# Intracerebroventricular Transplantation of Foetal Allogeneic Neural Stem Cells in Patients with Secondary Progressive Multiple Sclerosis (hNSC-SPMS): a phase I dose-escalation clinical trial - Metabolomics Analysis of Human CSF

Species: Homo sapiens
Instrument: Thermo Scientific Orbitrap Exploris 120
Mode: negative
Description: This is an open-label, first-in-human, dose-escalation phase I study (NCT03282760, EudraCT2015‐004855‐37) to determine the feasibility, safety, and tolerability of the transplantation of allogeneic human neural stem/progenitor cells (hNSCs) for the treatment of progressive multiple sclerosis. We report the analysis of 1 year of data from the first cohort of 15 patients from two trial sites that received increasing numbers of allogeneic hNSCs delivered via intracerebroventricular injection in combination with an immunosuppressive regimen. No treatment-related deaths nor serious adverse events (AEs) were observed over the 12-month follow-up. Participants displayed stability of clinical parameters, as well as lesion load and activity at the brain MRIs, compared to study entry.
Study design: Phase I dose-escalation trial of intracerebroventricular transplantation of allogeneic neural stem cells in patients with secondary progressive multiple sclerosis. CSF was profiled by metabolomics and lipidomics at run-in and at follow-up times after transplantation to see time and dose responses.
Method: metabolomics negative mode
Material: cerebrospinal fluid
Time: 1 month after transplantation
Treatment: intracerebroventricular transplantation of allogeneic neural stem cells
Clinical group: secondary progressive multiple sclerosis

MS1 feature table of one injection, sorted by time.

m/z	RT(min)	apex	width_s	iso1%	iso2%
413.1660	2.21	8.2e4	2	-	-
261.9846	2.21	7.4e4	1	-	-
255.2330	2.22	1.3e6	26	-	-
417.3406	2.22	1.0e6	6	27	-
893.1560	2.22	8.9e5	5	83	-
306.1968	2.22	8.5e5	6	-	-
519.3906	2.22	7.9e5	9	-	-
241.1810	2.22	7.7e5	1	-	-
283.2643	2.22	7.7e5	20	-	-
392.3094	2.22	7.2e5	5	-	-
403.2886	2.22	7.1e5	9	-	-
311.0629	2.22	6.4e5	1	-	-
896.1546	2.22	3.4e5	6	-	-
405.3043	2.22	3.0e5	7	-	-
279.1966	2.22	2.5e5	1	-	-
417.2679	2.22	2.1e5	7	-	-
445.0846	2.22	2.0e5	4	-	-
343.2675	2.22	1.8e5	6	-	-
527.2533	2.22	1.8e5	7	-	-
160.9355	2.22	1.6e5	3	-	-
381.0294	2.22	1.5e5	2	-	-
702.5973	2.22	1.1e5	3	-	-
343.2491	2.22	1.1e5	1	-	-
214.8328	2.22	1.1e5	2	-	-
138.8602	2.22	1.0e5	3	-	-
794.1681	2.22	8.3e4	3	-	-
431.0327	2.22	1.4e6	1	-	-
391.0194	2.22	1.1e6	1	25	24
517.0461	2.22	1.0e6	1	34	53
463.0589	2.22	6.1e5	1	-	-
544.0651	2.22	4.2e5	1	-	-
377.0038	2.22	3.5e5	2	-	-
821.1163	2.22	2.7e5	6	-	-
318.9798	2.22	2.4e5	1	-	-
352.2017	2.22	2.3e5	3	-	-
385.2598	2.22	2.1e5	1	-	-
174.8872	2.22	2.0e5	3	-	-
284.9743	2.22	2.0e5	1	-	-
427.1821	2.22	1.7e5	3	-	-
201.9061	2.22	1.6e5	3	-	-
